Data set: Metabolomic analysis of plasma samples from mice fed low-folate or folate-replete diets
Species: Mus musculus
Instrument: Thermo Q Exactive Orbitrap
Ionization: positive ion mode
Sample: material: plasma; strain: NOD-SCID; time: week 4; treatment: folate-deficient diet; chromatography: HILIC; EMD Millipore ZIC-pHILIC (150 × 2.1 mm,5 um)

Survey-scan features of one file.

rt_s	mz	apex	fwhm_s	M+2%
157	89.060	2.3e6	18	-
159	151.097	5.5e6	17	-
159	125.071	2.8e6	11	-
160	168.123	8.0e5	16	-
162	194.081	1.2e6	29	-
165	204.087	5.5e5	31	-
166	85.076	2.4e6	6	-
172	202.180	7.8e7	18	-
174	202.171	5.9e5	19	-
174	130.065	5.0e5	32	-
180	124.112	1.8e6	8	-
180	218.139	6.3e5	31	-
181	123.055	2.1e7	10	-
184	154.050	1.1e6	12	-
184	125.096	1.0e6	10	-
184	118.086	1.0e6	96	-
184	136.039	9.3e5	12	-
186	135.081	7.4e5	29	-
187	146.980	2.2e6	60	-
187	246.170	8.5e5	24	-
189	247.108	7.1e5	17	-
189	152.107	6.9e5	29	-
190	148.097	7.9e5	6	-
191	153.066	5.2e6	18	-
193	188.128	3.3e6	26	-
193	146.980	2.6e6	22	-
193	153.091	1.2e6	28	-
193	104.071	7.1e5	70	-
195	142.123	4.6e6	26	-
195	124.112	2.6e6	23	-
195	210.110	1.3e6	25	-
195	125.096	1.2e6	13	-
196	170.118	1.3e7	26	-
196	270.315	1.0e6	70	-
197	144.982	5.7e6	211	-
197	130.086	3.6e6	13	-
197	148.097	1.6e6	12	-
197	369.351	8.0e5	167	-
210	134.081	5.7e6	13	-
210	116.071	2.0e6	11	-
210	106.086	1.7e6	13	-
210	89.060	1.1e6	16	-
215	154.061	6.4e5	19	-
216	85.076	1.6e6	5	-
220	232.154	3.9e6	27	-
221	146.980	2.1e6	21	-
226	89.060	1.2e6	26	-
230	150.113	5.5e5	23	-
231	168.066	1.1e6	14	-
231	150.055	8.6e5	14	-
233	85.076	7.6e5	14	-
242	146.980	2.3e6	14	-
244	134.060	1.9e6	12	-
245	149.023	2.0e6	57	-
246	156.102	4.1e6	28	-
246	128.107	1.5e6	26	-
246	174.113	1.5e6	26	-
246	139.075	1.4e6	25	-
248	196.094	5.3e5	26	-
255	89.060	1.0e6	11	-
256	139.050	1.7e6	6	-
258	114.055	9.9e5	11	-
258	114.091	8.8e5	11	-
261	125.071	2.6e6	40	-
262	139.050	2.7e6	12	-
269	130.086	1.4e6	14	-
276	130.050	3.8e6	14	-
276	220.118	2.5e6	28	-
276	149.023	2.0e6	58	-
276	130.086	1.9e6	17	-
278	176.092	2.3e7	22	1
278	125.071	2.8e6	20	-
278	89.060	1.3e6	77	-
279	258.170	3.2e6	14	-
279	84.044	6.6e5	24	-
279	166.072	5.8e5	20	-
280	118.088	1.3e6	16	-
280	117.091	7.3e5	10	-
281	114.066	1.2e7	16	-
281	328.173	5.5e5	18	-
284	117.085	3.0e7	16	-
284	218.139	3.3e6	24	-
287	125.071	2.9e6	14	-
290	226.082	7.8e5	17	-
290	162.076	6.3e5	16	-
293	117.091	6.6e5	13	-
298	146.118	6.3e5	18	-
299	212.087	5.2e5	46	-
301	118.065	5.5e5	11	-
302	212.095	6.9e7	198	1
302	166.086	3.0e7	19	-
302	120.081	2.7e7	19	-
302	176.114	1.7e7	12	-
302	129.105	1.6e7	20	-
302	125.071	2.8e6	6	-
302	175.110	1.3e6	18	-
302	111.081	6.1e5	18	-
303	146.980	2.4e6	91	-
303	128.101	1.1e6	12	-
305	117.091	6.9e5	7	-
307	214.091	3.0e6	198	-
307	125.071	2.7e6	5	-
307	128.101	9.9e5	10	-
307	194.085	6.9e5	154	-
308	212.085	5.0e5	197	-
310	142.086	1.5e6	25	-
311	120.102	9.3e5	12	-
311	114.091	9.0e5	24	-
311	168.069	6.7e5	48	-
313	112.051	6.6e5	5	-
314	125.071	2.8e6	13	-
314	125.060	8.5e5	24	-
317	114.091	9.0e5	19	-
321	171.113	3.1e6	94	-
322	118.086	1.0e6	107	-
325	112.051	2.2e6	17	-
327	125.071	2.7e6	26	-
334	139.119	2.3e6	7	-
337	89.060	9.5e5	6	-
340	209.092	6.2e5	23	-
341	133.106	1.5e6	7	-
343	76.076	5.3e5	5	-
344	92.110	2.3e6	15	-
345	132.102	2.3e7	17	-
345	139.119	6.0e6	17	-
345	87.100	6.0e5	15	-
346	118.086	1.2e6	13	-
353	89.060	1.1e6	658	-
354	76.076	3.0e6	17	-
354	125.071	2.8e6	8	-
354	115.112	6.1e5	280	-
354	276.196	4.9e5	114	-
356	171.113	3.1e6	19	-
356	112.087	1.0e6	230	-
357	162.076	2.6e6	6	-
358	204.123	7.4e7	18	1
358	202.119	7.3e5	20	-
359	145.050	5.0e5	16	-
362	162.076	2.8e6	10	-
362	125.071	2.7e6	13	-
362	149.023	1.8e6	459	-
362	130.050	6.1e5	14	-
364	73.065	1.1e6	74	-
366	139.119	6.8e6	6	-
368	86.096	1.1e7	10	-
368	114.091	9.3e5	327	-
369	92.110	3.5e6	13	-
370	139.119	6.9e6	5	-
371	137.046	1.6e7	16	-
371	291.070	2.7e6	17	-
371	269.088	1.9e6	17	-
371	307.044	1.1e6	17	-
371	87.100	5.9e5	18	-
371	118.082	5.2e5	10	-
372	117.091	7.4e5	79	-
374	118.086	7.7e7	14	-
374	133.032	1.5e6	5	-
374	198.087	1.4e6	16	-
375	146.060	1.3e6	5	-
376	125.071	2.6e6	26	-
377	109.063	6.8e5	5	-
377	248.149	6.5e5	17	-
378	473.178	5.2e5	11	-
380	168.069	6.7e5	101	-
382	150.058	1.8e7	14	5
382	104.053	2.4e6	14	5
382	119.090	1.4e6	6	-
382	109.063	1.1e6	5	-
382	194.085	7.5e5	130	-
383	133.032	8.7e6	14	6
383	138.049	4.9e6	14	-
383	243.053	1.0e6	17	-
384	156.072	1.0e7	14	-
384	164.092	2.6e6	14	-
384	144.081	2.4e6	17	-
384	132.081	1.6e6	17	-
384	249.061	1.0e6	18	-
384	212.085	8.6e5	82	-
384	155.069	5.1e5	14	-
385	188.071	8.9e7	17	1
385	205.097	4.4e7	17	-
385	146.060	4.8e6	17	-
385	227.079	3.8e6	15	-
385	118.065	2.1e6	17	-
385	123.055	1.2e6	14	-
385	109.063	1.2e6	7	-
385	213.094	5.4e5	228	-
385	143.073	5.1e5	15	-
385	158.068	5.0e5	15	-
387	159.092	2.4e6	18	-
387	141.066	1.8e6	14	-
387	170.060	1.1e6	17	-
387	409.186	9.1e5	13	-
396	112.087	1.0e6	75	-
396	112.051	6.7e5	6	-
401	125.071	2.5e6	11	-
402	235.913	1.3e6	195	-
402	104.071	9.0e5	60	-
403	244.093	9.4e5	13	-
403	119.016	5.2e5	6	-
